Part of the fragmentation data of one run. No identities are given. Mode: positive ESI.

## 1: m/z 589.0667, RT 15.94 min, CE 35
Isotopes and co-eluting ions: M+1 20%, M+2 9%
277.0885:10 / 307.0014:19 / 336.8947:5 / 366.9849:22 / 391.0200:11 / 397.0870:18 / 409.0813:52 / 426.9649:100 / 544.1102:9 / 571.0333:6

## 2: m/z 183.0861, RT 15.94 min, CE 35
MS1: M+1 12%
129.0066:12 / 141.9051:16 / 146.9317:64 / 159.9982:4 / 164.9657:100

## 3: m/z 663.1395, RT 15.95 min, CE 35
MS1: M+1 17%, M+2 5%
455.0988:100 / 457.5982:7

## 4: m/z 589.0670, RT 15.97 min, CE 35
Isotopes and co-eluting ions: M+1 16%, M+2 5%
277.0754:9 / 307.0083:20 / 336.8650:11 / 367.0913:26 / 391.0803:7 / 396.3223:5 / 397.0577:18 / 409.0378:65 / 425.9256:5 / 427.0211:100
544.1662:4 / 571.0809:6

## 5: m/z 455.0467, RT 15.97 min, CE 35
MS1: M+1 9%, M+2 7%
349.0573:14 / 393.0268:6 / 419.0387:10 / 437.1196:100

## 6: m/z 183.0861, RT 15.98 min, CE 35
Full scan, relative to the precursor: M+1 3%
128.9778:13 / 141.8603:16 / 146.9290:63 / 164.9776:100

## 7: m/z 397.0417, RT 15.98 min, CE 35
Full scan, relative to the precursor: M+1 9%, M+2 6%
249.0180:40 / 260.9449:41 / 262.9628:61 / 272.9047:8 / 277.1420:4 / 280.9468:35 / 288.9524:5 / 291.1232:10 / 306.8716:98 / 309.0475:11
333.1275:6 / 335.0245:58 / 337.0118:7 / 351.0593:56 / 360.9035:10 / 378.9864:100

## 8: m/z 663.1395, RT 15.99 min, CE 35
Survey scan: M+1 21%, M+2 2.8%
455.1699:100 / 596.9822:4

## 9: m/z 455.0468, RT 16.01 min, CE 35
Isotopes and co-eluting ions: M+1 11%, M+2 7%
349.1685:17 / 392.9721:8 / 419.1024:11 / 437.1061:100

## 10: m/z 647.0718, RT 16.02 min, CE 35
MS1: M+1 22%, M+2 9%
351.0580:5 / 421.2482:11 / 439.1577:100 / 455.2114:71 / 485.1056:7 / 512.8961:4 / 543.1274:4

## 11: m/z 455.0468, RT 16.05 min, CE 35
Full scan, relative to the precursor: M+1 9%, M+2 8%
349.1572:14 / 393.1090:7 / 419.0901:13 / 437.0526:100

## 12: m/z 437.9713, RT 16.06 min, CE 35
391.9467:5 / 394.0528:100

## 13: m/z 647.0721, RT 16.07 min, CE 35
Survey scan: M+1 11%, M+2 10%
421.1968:14 / 424.9024:4 / 439.1041:100 / 455.0746:71 / 485.1595:8 / 491.2450:6

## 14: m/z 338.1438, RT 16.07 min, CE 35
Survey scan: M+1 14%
129.9958:100 / 202.0082:9 / 208.9837:7 / 291.9523:74 / 294.0680:5 / 320.1855:7

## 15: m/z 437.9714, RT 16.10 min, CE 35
393.9398:100

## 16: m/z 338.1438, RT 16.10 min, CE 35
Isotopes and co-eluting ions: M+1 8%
130.0240:100 / 208.9072:11 / 276.2170:6 / 291.9921:62 / 294.0065:10

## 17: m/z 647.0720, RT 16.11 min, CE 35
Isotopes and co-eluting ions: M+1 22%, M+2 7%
358.9390:8 / 437.0916:10 / 439.1021:100 / 447.1165:8 / 455.1436:80 / 466.9377:11 / 513.8684:9 / 566.2673:10

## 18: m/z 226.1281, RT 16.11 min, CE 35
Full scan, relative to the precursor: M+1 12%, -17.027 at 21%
162.9274:12 / 180.0403:10 / 208.9613:100

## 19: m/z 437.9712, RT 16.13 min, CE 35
392.0073:6 / 393.9843:100

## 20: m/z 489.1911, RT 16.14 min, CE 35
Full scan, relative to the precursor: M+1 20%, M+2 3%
324.1752:40 / 359.9079:56 / 378.4250:52 / 400.3502:78 / 401.1640:100 / 471.3984:81

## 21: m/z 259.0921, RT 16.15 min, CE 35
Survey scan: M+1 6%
129.9357:100

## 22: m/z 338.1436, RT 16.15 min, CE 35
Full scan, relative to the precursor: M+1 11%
130.0350:100 / 162.8663:5 / 208.8564:10 / 276.1074:9 / 292.0105:69 / 293.9464:8 / 320.0382:12

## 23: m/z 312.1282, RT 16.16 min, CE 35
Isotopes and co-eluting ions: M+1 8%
130.0300:7 / 147.0406:6 / 165.0112:6 / 183.0407:100 / 271.0766:8

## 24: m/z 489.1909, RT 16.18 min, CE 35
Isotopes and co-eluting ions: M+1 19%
385.0340:65 / 391.1862:92 / 399.2422:32 / 471.5702:100 / 475.7500:72

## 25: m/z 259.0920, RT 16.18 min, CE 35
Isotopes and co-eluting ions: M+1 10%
129.9185:100

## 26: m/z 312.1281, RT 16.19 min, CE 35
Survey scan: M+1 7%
130.0200:5 / 146.9941:6 / 164.9668:9 / 183.0052:100 / 271.0384:6

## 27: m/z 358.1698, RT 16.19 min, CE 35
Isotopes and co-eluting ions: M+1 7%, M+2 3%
144.9445:6 / 165.8705:5 / 208.7575:18 / 240.7693:6 / 252.0868:11 / 258.7426:55 / 286.1752:13 / 294.9500:100 / 296.2074:7 / 326.3370:10
334.2806:8 / 339.7439:43

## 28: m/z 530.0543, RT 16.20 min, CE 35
322.1239:28 / 365.8781:9 / 368.0743:12 / 395.1177:62 / 396.1130:100 / 398.4138:11 / 413.3882:12 / 468.0416:8 / 499.9044:14 / 512.6002:15

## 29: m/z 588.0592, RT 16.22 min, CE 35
365.0294:8 / 366.1370:5 / 382.0145:18 / 395.1016:91 / 396.0323:26 / 407.2184:19 / 408.1242:12 / 425.0686:43 / 426.0054:23 / 455.2222:13
456.1042:6 / 482.2220:4 / 490.1602:4 / 544.0754:100

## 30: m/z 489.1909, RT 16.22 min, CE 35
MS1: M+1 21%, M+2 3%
146.9640:100 / 314.1062:100 / 341.9619:59 / 470.4683:75

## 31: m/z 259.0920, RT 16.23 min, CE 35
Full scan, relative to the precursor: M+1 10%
129.9212:100

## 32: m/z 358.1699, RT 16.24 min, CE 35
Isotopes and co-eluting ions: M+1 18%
114.9326:7 / 179.1306:6 / 259.2587:5 / 270.1086:10 / 294.9447:100 / 339.7863:25 / 348.3092:4

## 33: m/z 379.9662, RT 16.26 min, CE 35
335.9924:100

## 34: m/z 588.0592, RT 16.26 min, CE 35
365.1425:6 / 382.0914:9 / 389.1277:4 / 395.0903:100 / 396.1516:16 / 406.9622:10 / 408.0665:12 / 425.1640:40 / 426.0719:27 / 506.4622:4
544.0499:62

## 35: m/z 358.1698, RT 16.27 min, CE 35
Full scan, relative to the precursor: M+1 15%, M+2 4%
114.9001:5 / 178.9213:5 / 208.9114:12 / 247.1906:6 / 258.8977:29 / 277.1967:4 / 294.9573:100 / 296.1053:5 / 312.3613:8 / 322.1675:5
334.7208:6 / 339.6915:11 / 341.1231:25

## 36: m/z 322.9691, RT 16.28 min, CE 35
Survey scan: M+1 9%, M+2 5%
129.9988:14 / 176.0253:6 / 193.0785:10 / 232.9803:46 / 261.0057:100 / 276.9075:47 / 277.9675:42 / 279.0099:26 / 286.9605:37 / 304.3488:11
305.0297:97

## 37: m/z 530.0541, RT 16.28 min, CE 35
230.2548:9 / 278.3118:8 / 324.1918:5 / 350.1028:6 / 366.3425:8 / 367.7576:51 / 395.0225:59 / 396.0185:100 / 412.7836:13 / 428.9250:5
512.1110:19

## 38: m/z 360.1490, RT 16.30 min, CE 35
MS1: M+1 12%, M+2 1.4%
126.8879:5 / 180.0947:6 / 197.9779:7 / 288.9062:17 / 306.8707:14 / 324.2496:12 / 324.9402:88 / 342.7657:100

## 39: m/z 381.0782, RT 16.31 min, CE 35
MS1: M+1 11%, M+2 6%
201.0043:7 / 219.0729:5 / 251.0755:5 / 274.9547:11 / 319.0482:7 / 335.9628:6 / 337.0422:29 / 344.9412:8 / 362.9638:100

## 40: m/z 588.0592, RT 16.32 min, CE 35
365.2225:5 / 382.2325:5 / 388.9546:5 / 394.9922:100 / 396.1140:24 / 407.1140:22 / 408.1545:8 / 425.2512:14 / 426.1073:19 / 455.1364:8
544.0715:62

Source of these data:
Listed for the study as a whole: Petroselinum crispum, blank sample
MS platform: LTQ-FT (Thermo Fisher Scientific)
Sample: tissue: root; cultivar: Paramount; treatment: cultivation shelf grown; organism: Petroselinum crispum
Dataset: LC-MS analysis of parsley
Repository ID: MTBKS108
